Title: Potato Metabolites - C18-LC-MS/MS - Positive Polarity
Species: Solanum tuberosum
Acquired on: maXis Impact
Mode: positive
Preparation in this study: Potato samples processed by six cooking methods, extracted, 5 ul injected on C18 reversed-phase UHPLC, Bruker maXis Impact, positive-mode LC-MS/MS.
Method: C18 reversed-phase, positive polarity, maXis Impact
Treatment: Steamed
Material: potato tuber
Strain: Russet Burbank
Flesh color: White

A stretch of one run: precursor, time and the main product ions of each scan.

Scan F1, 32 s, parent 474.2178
85.026 ... 43
86.097 ... 473
87.064 ... 43
87.098 ... 102
95.015 ... 61
101.082 ... 49
127.039 ... 122
130.051 ... 59
132.101 ... 1000
133.058 ... 64
133.107 ... 138
136.081 ... 62
163.057 ... 61
175.087 ... 46
184.990 ... 53
209.062 ... 50
210.067 ... 53
212.111 ... 46
214.102 ... 51
230.988 ... 47
240.288 ... 48
248.063 ... 74
258.080 ... 49
274.091 ... 45
284.098 ... 49
289.096 ... 49
346.104 ... 56
347.101 ... 49

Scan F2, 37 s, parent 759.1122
121.065 ... 350
122.067 ... 44
138.091 ... 148
540.005 ... 39
622.028 ... 1000
623.031 ... 197

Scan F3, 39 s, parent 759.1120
121.064 ... 311
122.068 ... 41
138.090 ... 126
540.002 ... 31
622.028 ... 1000
623.031 ... 192

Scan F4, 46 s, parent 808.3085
85.030 ... 140
112.050 ... 101
127.042 ... 133
136.059 ... 149
142.085 ... 442
145.049 ... 105
146.047 ... 101
147.113 ... 103
160.095 ... 1000
162.210 ... 105
163.038 ... 101
163.058 ... 137
166.082 ... 140
167.093 ... 128
191.058 ... 103
197.079 ... 112
204.069 ... 119
246.139 ... 101
304.149 ... 108
322.152 ... 368
323.083 ... 101
325.119 ... 130
330.060 ... 140
336.059 ... 119
451.785 ... 142
481.064 ... 105
606.248 ... 103
808.311 ... 350

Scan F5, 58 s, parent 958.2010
109.044 ... 72
128.985 ... 90
135.022 ... 83
136.060 ... 119
136.103 ... 78
152.056 ... 798
153.058 ... 173
214.096 ... 75
268.104 ... 1000
269.108 ... 145
270.830 ... 64
281.980 ... 70
300.008 ... 77
317.185 ... 60
346.056 ... 595
347.056 ... 194
368.040 ... 132
385.009 ... 78
421.957 ... 62
462.760 ... 64
504.040 ... 60
576.074 ... 75
596.175 ... 72
610.288 ... 126
612.137 ... 80
746.049 ... 72
748.060 ... 77
751.555 ... 65

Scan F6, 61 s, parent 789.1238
151.076 ... 910
152.078 ... 96
168.101 ... 287
540.001 ... 35
622.028 ... 1000
623.030 ... 170

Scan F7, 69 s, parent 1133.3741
152.056 ... 813
153.058 ... 76
284.097 ... 1000
285.102 ... 116
567.190 ... 67
568.196 ... 34

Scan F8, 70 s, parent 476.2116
88.076 ... 37
103.054 ... 67
118.109 ... 35
120.080 ... 1000
121.084 ... 136
131.048 ... 130
145.029 ... 38
149.060 ... 77
163.039 ... 224
166.087 ... 824
167.088 ... 89
233.070 ... 30

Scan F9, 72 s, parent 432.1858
103.053 ... 76
107.050 ... 34
120.080 ... 1000
121.084 ... 161
131.048 ... 48
137.042 ... 31
149.058 ... 55
152.058 ... 34
166.085 ... 542
167.089 ... 63
176.016 ... 38
178.013 ... 34
240.054 ... 31
385.082 ... 37

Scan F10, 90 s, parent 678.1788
97.036 ... 174
111.050 ... 145
123.050 ... 141
127.050 ... 169
130.051 ... 388
131.043 ... 217
157.045 ... 167
163.043 ... 252
167.014 ... 167
168.065 ... 143
177.033 ... 243
204.083 ... 245
211.005 ... 154
231.038 ... 161
236.039 ... 794
264.027 ... 152
321.054 ... 258
339.063 ... 1000
340.066 ... 147
350.122 ... 234
351.126 ... 182
428.099 ... 197
531.129 ... 371
532.120 ... 187
586.144 ... 195
587.158 ... 165
660.164 ... 210
678.171 ... 184

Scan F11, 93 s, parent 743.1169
100.077 ... 45
101.060 ... 44
105.070 ... 206
105.102 ... 34
122.096 ... 228
144.006 ... 33
182.043 ... 32
190.981 ... 37
280.007 ... 36
282.090 ... 33
365.109 ... 69
399.126 ... 77
462.768 ... 33
477.985 ... 48
539.995 ... 41
541.023 ... 36
552.086 ... 32
558.008 ... 41
560.009 ... 36
586.823 ... 35
622.029 ... 1000
622.281 ... 38
623.031 ... 231
624.013 ... 48
626.198 ... 41
626.302 ... 35
644.990 ... 36
654.050 ... 33

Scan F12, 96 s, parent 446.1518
96.043 ... 38
110.031 ... 55
115.866 ... 49
123.030 ... 60
129.077 ... 41
130.050 ... 128
135.032 ... 65
141.070 ... 36
147.069 ... 67
148.078 ... 45
152.030 ... 108
152.057 ... 1000
153.041 ... 68
153.062 ... 36
158.026 ... 39
161.110 ... 39
169.058 ... 128
178.968 ... 36
183.081 ... 50
186.085 ... 75
187.118 ... 37
190.012 ... 38
212.089 ... 59
220.111 ... 41
228.983 ... 33
236.163 ... 44
237.158 ... 36
260.160 ... 68

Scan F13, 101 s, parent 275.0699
94.042 ... 46
95.025 ... 126
97.029 ... 140
112.051 ... 1000
113.054 ... 77

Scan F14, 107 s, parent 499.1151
130.049 ... 146
148.042 ... 150
149.029 ... 113
166.097 ... 129
168.019 ... 113
173.101 ... 126
177.034 ... 240
179.024 ... 154
185.040 ... 146
192.032 ... 1000
193.040 ... 227
194.047 ... 598
195.057 ... 167
199.069 ... 154
205.989 ... 109
214.016 ... 122
231.042 ... 360
233.035 ... 137
236.010 ... 111
265.031 ... 143
267.042 ... 259
291.016 ... 116
315.049 ... 173
325.210 ... 150
352.068 ... 111
424.084 ... 143
425.090 ... 139
452.813 ... 118

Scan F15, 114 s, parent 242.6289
83.065 ... 153
95.060 ... 247
103.061 ... 173
108.049 ... 107
109.038 ... 160
110.071 ... 1000
111.070 ... 178
118.062 ... 171
119.049 ... 127
121.075 ... 167
123.057 ... 109
124.038 ... 142
125.052 ... 113
134.092 ... 109
136.040 ... 309
136.083 ... 120
137.064 ... 133
140.983 ... 116
148.086 ... 102
149.027 ... 138
163.059 ... 104
164.040 ... 138
166.088 ... 116
170.062 ... 111
170.095 ... 113
184.946 ... 111
195.089 ... 113
229.071 ... 122

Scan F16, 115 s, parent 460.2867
96.065 ... 98
112.050 ... 425
112.089 ... 107
115.090 ... 101
119.083 ... 169
152.074 ... 106
155.127 ... 121
171.111 ... 110
180.108 ... 103
183.149 ... 98
197.105 ... 285
199.108 ... 190
200.107 ... 134
203.137 ... 146
214.132 ... 103
223.122 ... 146
241.129 ... 742
258.152 ... 151
270.189 ... 104
271.175 ... 104
276.161 ... 128
288.042 ... 107
326.227 ... 103
342.210 ... 187
359.241 ... 146
372.235 ... 100
389.259 ... 216
460.287 ... 1000

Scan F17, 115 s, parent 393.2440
83.063 ... 61
105.081 ... 73
112.089 ... 86
118.012 ... 60
119.077 ... 78
120.080 ... 1000
121.083 ... 171
129.100 ... 178
130.087 ... 260
136.073 ... 66
147.112 ... 304
163.037 ... 123
164.041 ... 64
165.038 ... 78
175.121 ... 113
211.107 ... 60
217.133 ... 97
219.148 ... 411
220.149 ... 112
237.121 ... 62
244.141 ... 102
246.181 ... 113
259.153 ... 244
260.156 ... 126
305.162 ... 99
322.188 ... 174
376.197 ... 151
378.154 ... 70

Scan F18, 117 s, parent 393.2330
97.026 ... 137
112.087 ... 571
120.080 ... 1000
121.081 ... 192
129.103 ... 257
130.084 ... 218
140.079 ... 158
147.111 ... 144
149.023 ... 235
163.039 ... 405
164.041 ... 386
164.074 ... 158
216.142 ... 185
217.132 ... 218
219.148 ... 590
221.148 ... 132
231.155 ... 161
237.122 ... 249
244.144 ... 197
246.179 ... 326
247.154 ... 137
259.155 ... 602
263.136 ... 130
305.159 ... 290
322.188 ... 458
327.158 ... 149
376.202 ... 350
377.201 ... 209

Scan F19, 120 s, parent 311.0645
81.037 ... 32
84.044 ... 43
85.969 ... 31
95.025 ... 78
97.073 ... 48
112.050 ... 322
113.056 ... 101
118.945 ... 32
119.034 ... 33
131.068 ... 41
136.061 ... 1000
137.065 ... 56
140.075 ... 49
152.071 ... 43
185.107 ... 30
200.134 ... 35
293.105 ... 35

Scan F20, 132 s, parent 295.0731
94.043 ... 34
95.026 ... 81
97.029 ... 219
110.033 ... 69
112.050 ... 857
113.082 ... 41
135.030 ... 271
136.034 ... 52
136.933 ... 35
152.057 ... 1000
153.042 ... 184

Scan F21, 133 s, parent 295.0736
77.950 ... 33
84.048 ... 33
84.085 ... 34
95.024 ... 117
97.029 ... 136
109.052 ... 69
110.035 ... 70
112.050 ... 866
113.052 ... 54
127.997 ... 38
135.029 ... 349
136.035 ... 56
146.992 ... 53
152.057 ... 1000
153.042 ... 79
153.056 ... 58
154.068 ... 34
189.014 ... 46

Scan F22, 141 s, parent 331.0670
81.037 ... 44
83.086 ... 45
100.032 ... 55
110.032 ... 64
119.034 ... 43
127.093 ... 39
128.044 ... 68
130.082 ... 41
130.103 ... 40
135.028 ... 275
136.029 ... 37
136.062 ... 903
137.044 ... 40
137.065 ... 57
139.126 ... 40
140.104 ... 44
152.056 ... 1000
152.101 ... 44
152.128 ... 36
153.042 ... 93
167.862 ... 36
170.090 ... 44
171.983 ... 36
183.003 ... 47
199.058 ... 42
203.096 ... 41
223.078 ... 37
230.168 ... 52

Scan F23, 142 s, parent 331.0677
98.021 ... 54
101.023 ... 65
108.045 ... 93
109.055 ... 76
110.035 ... 154
119.038 ... 81
128.043 ... 97
135.029 ... 368
135.064 ... 55
136.033 ... 132
136.062 ... 1000
137.034 ... 57
137.055 ... 62
140.087 ... 59
151.163 ... 82
152.056 ... 754
153.045 ... 111
154.037 ... 55
181.145 ... 86
181.887 ... 73
182.083 ... 64
189.093 ... 58
193.064 ... 61
199.101 ... 55
203.046 ... 72
216.855 ... 73
240.144 ... 54
244.107 ... 65

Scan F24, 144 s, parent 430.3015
87.099 ... 168
112.048 ... 140
115.088 ... 263
116.018 ... 336
127.039 ... 1000
129.073 ... 156
130.049 ... 158
142.034 ... 170
144.009 ... 231
145.098 ... 170
147.111 ... 233
157.133 ... 196
162.022 ... 820
170.026 ... 142
179.048 ... 804
183.077 ... 134
185.125 ... 229
187.050 ... 296
187.110 ... 156
226.118 ... 249
233.060 ... 862
244.129 ... 146
245.054 ... 227
269.158 ... 190
273.057 ... 138
291.061 ... 174
308.090 ... 158
359.090 ... 158

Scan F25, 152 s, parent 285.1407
63.013 ... 59
91.054 ... 114
94.064 ... 67
95.029 ... 122
97.030 ... 80
99.034 ... 79
104.053 ... 78
109.064 ... 69
110.068 ... 72
112.051 ... 423
119.030 ... 70
119.050 ... 97
120.056 ... 60
123.043 ... 59
128.085 ... 60
129.103 ... 154
136.063 ... 1000
137.067 ... 207
177.099 ... 76
180.969 ... 59
184.946 ... 62
205.100 ... 82
213.095 ... 87
216.986 ... 81
218.980 ... 60
228.154 ... 59
251.030 ... 69
260.107 ... 78

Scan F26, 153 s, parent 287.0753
84.083 ... 63
84.958 ... 47
92.029 ... 46
94.041 ... 45
95.024 ... 95
97.031 ... 104
98.033 ... 51
98.986 ... 57
99.032 ... 37
112.050 ... 895
112.073 ... 37
113.052 ... 77
116.069 ... 84
119.033 ... 139
119.048 ... 59
129.101 ... 41
131.034 ... 36
132.952 ... 47
134.063 ... 43
136.062 ... 1000
136.123 ... 36
137.064 ... 92
143.117 ... 71
143.168 ... 36
144.961 ... 51
170.979 ... 43
186.086 ... 46
195.123 ... 38

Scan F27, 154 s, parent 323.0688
81.033 ... 73
84.046 ... 91
99.052 ... 73
105.035 ... 57
109.031 ... 55
117.072 ... 54
119.035 ... 108
136.061 ... 1000
136.101 ... 76
137.063 ... 80
149.034 ... 82
152.062 ... 65
159.072 ... 57
174.015 ... 57
191.056 ... 62
197.119 ... 54
197.977 ... 72
212.882 ... 59
214.018 ... 58
216.085 ... 58
222.113 ... 109
224.000 ... 55
225.047 ... 71
245.040 ... 54
248.990 ... 58
285.030 ... 58
285.173 ... 65
304.135 ... 58

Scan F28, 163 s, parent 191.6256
81.044 ... 37
83.061 ... 90
84.055 ... 43
86.095 ... 78
93.048 ... 84
95.058 ... 71
95.085 ... 84
105.032 ... 51
110.071 ... 1000
111.052 ... 43
111.075 ... 136
112.062 ... 51
125.105 ... 37
134.090 ... 33
136.047 ... 44
146.054 ... 34
149.109 ... 44
151.024 ... 34
151.146 ... 35
156.079 ... 174
157.081 ... 47
162.055 ... 43
162.096 ... 37
166.064 ... 45
175.079 ... 43
178.135 ... 41

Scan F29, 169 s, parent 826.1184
188.070 ... 380
189.073 ... 48
205.096 ... 181
622.028 ... 1000
623.030 ... 146

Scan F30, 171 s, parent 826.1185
188.071 ... 401
189.073 ... 50
205.097 ... 214
622.028 ... 1000
623.031 ... 147

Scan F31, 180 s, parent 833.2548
118.062 ... 53
124.874 ... 59
131.070 ... 66
132.084 ... 53
144.078 ... 57
146.064 ... 131
147.072 ... 113
159.087 ... 54
163.016 ... 57
170.060 ... 60
188.031 ... 56
188.070 ... 876
189.072 ... 133
190.078 ... 57
205.096 ... 1000
206.101 ... 173
207.094 ... 59
249.069 ... 66
419.085 ... 54
453.122 ... 60
463.023 ... 57
463.102 ... 59
482.548 ... 57
484.997 ... 59
574.052 ... 63
599.306 ... 70
602.040 ... 68
651.125 ... 82

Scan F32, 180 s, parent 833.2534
118.068 ... 79
126.070 ... 76
142.068 ... 49
144.040 ... 44
145.080 ... 43
146.058 ... 93
159.090 ... 44
188.070 ... 1000
188.115 ... 50
189.073 ... 113
189.104 ... 48
190.078 ... 55
192.137 ... 67
203.042 ... 40
205.096 ... 888
206.100 ... 251
207.103 ... 44
210.149 ... 77
213.166 ... 47
227.075 ... 48
295.104 ... 47
326.358 ... 44
329.086 ... 40
385.251 ... 48
423.056 ... 48
447.131 ... 42
487.097 ... 40
828.941 ... 45

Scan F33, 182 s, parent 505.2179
130.065 ... 62
144.074 ... 52
146.059 ... 155
147.071 ... 70
159.092 ... 62
163.035 ... 37
164.094 ... 51
168.079 ... 41
170.064 ... 38
188.070 ... 1000
188.888 ... 38
189.074 ... 145
191.069 ... 40
193.020 ... 37
201.095 ... 36
204.962 ... 45
205.097 ... 241
205.130 ... 39
206.103 ... 97
228.073 ... 42
238.102 ... 43
254.977 ... 45
263.082 ... 37
291.186 ... 42
312.960 ... 45
360.094 ... 43
396.054 ... 37
415.097 ... 46

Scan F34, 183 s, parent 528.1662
129.107 ... 66
132.082 ... 61
144.076 ... 52
146.056 ... 228
147.061 ... 66
158.093 ... 74
159.088 ... 103
181.142 ... 77
188.071 ... 1000
189.071 ... 188
200.793 ... 53
205.094 ... 257
210.063 ... 55
213.123 ... 58
220.040 ... 58
245.148 ... 59
258.063 ... 55
260.064 ... 59
278.067 ... 58
279.067 ... 55
280.043 ... 52
281.116 ... 65
305.982 ... 52
323.102 ... 82
346.061 ... 52
351.927 ... 58
386.075 ... 52
416.975 ... 71

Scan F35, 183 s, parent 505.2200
118.064 ... 31
130.065 ... 32
146.059 ... 233
147.060 ... 82
159.093 ... 56
188.071 ... 1000
189.071 ... 171
205.097 ... 271
206.095 ... 34

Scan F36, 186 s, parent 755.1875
82.046 ... 69
97.026 ... 123
144.083 ... 70
146.058 ... 144
147.113 ... 64
148.079 ... 77
159.091 ... 118
188.069 ... 1000
189.073 ... 303
190.084 ... 73
191.047 ... 89
205.096 ... 281
206.103 ... 163
227.064 ... 85
228.082 ... 61
308.079 ... 70
319.054 ... 105
338.967 ... 69
359.065 ... 61
367.245 ... 105
422.446 ... 73
434.125 ... 75
437.926 ... 67
448.180 ... 64
452.915 ... 69
532.941 ... 65
538.514 ... 62
622.028 ... 97

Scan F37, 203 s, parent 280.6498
81.035 ... 130
83.063 ... 122
83.094 ... 98
84.046 ... 118
84.070 ... 100
93.045 ... 134
95.052 ... 126
95.065 ... 122
110.071 ... 1000
111.054 ... 110
111.074 ... 242
114.109 ... 114
114.971 ... 114
122.071 ... 177
123.058 ... 114
126.054 ... 110
148.048 ... 102
161.105 ... 104
165.099 ... 94
175.103 ... 98
195.088 ... 122
196.092 ... 100
198.999 ... 116
207.122 ... 136
213.102 ... 112
235.124 ... 134
246.128 ... 110
248.146 ... 118

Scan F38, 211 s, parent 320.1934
83.060 ... 139
84.044 ... 104
84.080 ... 99
93.044 ... 194
95.059 ... 109
110.071 ... 1000
112.087 ... 168
129.103 ... 212
136.058 ... 96
136.074 ... 141
138.064 ... 114
155.090 ... 130
166.060 ... 79
171.091 ... 84
175.113 ... 87
180.074 ... 84
181.095 ... 92
196.109 ... 119
197.105 ... 119
209.139 ... 93
220.108 ... 99
226.081 ... 91
237.141 ... 103
248.110 ... 100
249.107 ... 105
254.163 ... 129
271.178 ... 87
279.138 ... 84

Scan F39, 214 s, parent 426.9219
84.080 ... 82
97.029 ... 112
110.072 ... 1000
111.073 ... 92
112.050 ... 410
112.085 ... 80
113.055 ... 67
115.085 ... 81
129.101 ... 224
155.092 ... 198
164.120 ... 74
166.061 ... 151
171.151 ... 71
198.090 ... 61
209.143 ... 90
220.107 ... 89
225.090 ... 59
237.133 ... 74
249.101 ... 75
266.123 ... 88
317.164 ... 70
324.193 ... 73
336.207 ... 91
342.219 ... 140
350.732 ... 103
360.879 ... 62
361.213 ... 86
422.720 ... 64

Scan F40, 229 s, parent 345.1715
84.048 ... 78
93.043 ... 129
95.059 ... 80
110.071 ... 1000
122.071 ... 80
127.087 ... 96
129.102 ... 85
136.077 ... 136
137.076 ... 83
138.063 ... 102
155.083 ... 109
156.073 ... 88
163.036 ... 103
166.061 ... 150
176.081 ... 187
195.086 ... 82
201.107 ... 118
205.070 ... 83
207.120 ... 132
221.104 ... 227
223.089 ... 93
249.098 ... 109
250.080 ... 92
264.146 ... 91
267.108 ... 139
274.130 ... 173
292.138 ... 82
304.143 ... 94

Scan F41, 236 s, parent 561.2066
104.053 ... 41
120.085 ... 42
127.086 ... 51
129.101 ... 48
139.040 ... 67
144.080 ... 1000
145.078 ... 200
147.078 ... 48
147.117 ... 50
159.114 ... 40
170.058 ... 127
173.105 ... 43
173.129 ... 77
187.104 ... 80
188.070 ... 587
189.074 ... 55
189.112 ... 50
200.072 ... 41
217.097 ... 820
218.100 ... 151
229.115 ... 54
244.128 ... 56
252.159 ... 48
258.106 ... 43
298.171 ... 48
433.764 ... 52
470.253 ... 50
559.367 ... 55

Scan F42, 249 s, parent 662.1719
99.057 ... 54
130.048 ... 92
145.061 ... 1000
146.064 ... 135
177.055 ... 239
178.057 ... 81
194.026 ... 82
195.010 ... 180
199.071 ... 166
207.010 ... 73
211.071 ... 177
236.037 ... 121
237.018 ... 52
256.093 ... 70
264.034 ... 213
265.036 ... 67
274.101 ... 126
277.131 ... 156
302.126 ... 90
319.150 ... 623
320.150 ... 63
321.093 ... 69
411.087 ... 54
468.104 ... 72
531.133 ... 63
585.140 ... 118
586.138 ... 63
660.171 ... 155

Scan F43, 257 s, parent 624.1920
124.039 ... 34
145.028 ... 101
177.054 ... 466
178.058 ... 70
321.097 ... 38
393.970 ... 39
455.986 ... 34
475.994 ... 39
477.988 ... 60
540.005 ... 141
558.015 ... 52
622.028 ... 1000

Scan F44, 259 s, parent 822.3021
125.060 ... 122
142.085 ... 482
143.088 ... 41
145.030 ... 89
160.097 ... 798
177.055 ... 1000
178.058 ... 98
195.063 ... 38
304.136 ... 60
321.096 ... 42
322.149 ... 205
339.107 ... 179
340.106 ... 41
822.304 ... 119

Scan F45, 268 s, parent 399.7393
86.098 ... 443
116.070 ... 222
117.067 ... 233
120.083 ... 348
123.046 ... 455
129.102 ... 1000
130.106 ... 296
136.076 ... 437
165.054 ... 717
166.056 ... 226
173.091 ... 303
183.151 ... 276
185.160 ... 373
191.086 ... 256
207.115 ... 208
209.089 ... 362
222.111 ... 613
226.120 ... 414
229.156 ... 439
244.133 ... 249
254.109 ... 299
260.206 ... 217
269.157 ... 206
293.188 ... 265
313.149 ... 369
326.171 ... 317
341.144 ... 287
358.170 ... 229

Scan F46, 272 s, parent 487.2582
101.071 ... 86
110.072 ... 203
115.087 ... 49
128.107 ... 152
129.102 ... 237
136.075 ... 361
137.077 ... 51
155.116 ... 57
156.076 ... 376
157.136 ... 51
173.128 ... 1000
174.132 ... 99
181.098 ... 51
191.081 ... 53
200.102 ... 188
201.123 ... 245
207.112 ... 62
226.117 ... 53
235.107 ... 92
243.144 ... 66
261.123 ... 73
269.158 ... 163
271.140 ... 53
276.107 ... 62
292.129 ... 120
325.144 ... 54
340.197 ... 53
363.165 ... 71

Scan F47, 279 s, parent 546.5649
84.084 ... 136
86.096 ... 236
110.076 ... 199
120.079 ... 304
129.102 ... 1000
136.074 ... 520
143.116 ... 207
163.037 ... 165
163.074 ... 153
169.134 ... 236
173.126 ... 145
180.116 ... 133
183.114 ... 133
187.146 ... 142
197.130 ... 208
201.118 ... 136
201.150 ... 136
202.087 ... 136
215.136 ... 145
226.154 ... 363
243.152 ... 141
246.110 ... 137
260.160 ... 136
294.703 ... 174
304.135 ... 148
374.246 ... 264
456.277 ... 154
503.305 ... 160

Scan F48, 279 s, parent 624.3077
331.953 ... 31
393.970 ... 45
455.986 ... 34
475.994 ... 36
477.988 ... 69
540.007 ... 147
558.015 ... 60
622.028 ... 1000

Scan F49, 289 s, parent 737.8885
120.080 ... 204
129.103 ... 159
133.060 ... 100
141.104 ... 70
171.112 ... 120
177.057 ... 142
186.126 ... 115
189.089 ... 90
200.147 ... 69
207.062 ... 93
217.134 ... 117
226.117 ... 78
230.116 ... 1000
245.130 ... 100
293.192 ... 186
328.241 ... 67
346.180 ... 94
356.230 ... 68
493.257 ... 71
501.268 ... 68
544.245 ... 74
566.791 ... 85
567.296 ... 78
571.330 ... 68
609.855 ... 68
623.844 ... 75
684.407 ... 88
737.891 ... 292

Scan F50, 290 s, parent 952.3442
129.056 ... 49
142.086 ... 87
145.028 ... 83
147.043 ... 305
148.044 ... 33
160.096 ... 89
169.133 ... 32
177.054 ... 1000
178.057 ... 140
195.064 ... 37
226.153 ... 51
250.109 ... 34
309.098 ... 31
321.100 ... 44
339.107 ... 272
340.110 ... 83
468.181 ... 83
485.163 ... 276
486.167 ... 77
952.344 ... 60

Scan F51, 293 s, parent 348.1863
112.112 ... 57
123.045 ... 1000
124.047 ... 66
129.138 ... 42
137.059 ... 49
165.054 ... 159
222.113 ... 890
223.116 ... 104
293.185 ... 242
294.188 ... 45
